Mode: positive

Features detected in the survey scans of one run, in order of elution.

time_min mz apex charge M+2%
3.77 851.137 2.1e1 - -
3.83 774.250 2.7e1 - -
3.88 112.022 1.5e1 - -
3.88 130.975 1.5e1 - -
3.88 185.932 1.0e1 - -
3.89 113.971 2.3e1 - -
3.89 100.964 1.5e1 - -
3.89 108.521 9.1e0 - -
3.91 108.969 1.2e1 - -
3.91 267.911 1.2e1 - -
3.93 128.960 1.2e1 - -
3.94 297.103 1.9e1 - -
3.98 202.137 2.5e1 - -
3.98 281.065 1.5e1 - -
4.00 208.077 1.4e1 - -
4.01 521.047 3.1e1 - -
4.01 711.120 2.6e1 - -
4.01 738.085 2.3e1 - -
4.01 153.135 8.1e0 - -
4.03 127.045 1.6e1 - -
4.05 101.014 2.8e1 - -
4.05 182.971 1.8e1 - -
4.05 129.062 1.4e1 - -
4.06 433.135 3.3e1 - -
4.06 176.983 1.5e1 - -
4.06 147.956 1.4e1 - -
4.08 113.968 2.8e1 - -
4.08 182.971 1.8e1 - -
4.08 142.997 1.7e1 - -
4.08 128.962 1.5e1 - -
4.08 124.969 8.1e0 - -
4.08 108.521 7.1e0 - -
4.10 715.108 1.9e1 - -
4.10 155.980 8.1e0 - -
4.11 548.069 2.6e1 - -
4.11 341.160 1.8e1 - -
4.13 178.999 1.3e1 - -
4.13 185.935 9.1e0 - -
4.15 202.138 1.3e1 - -
4.17 137.972 3.0e1 - -
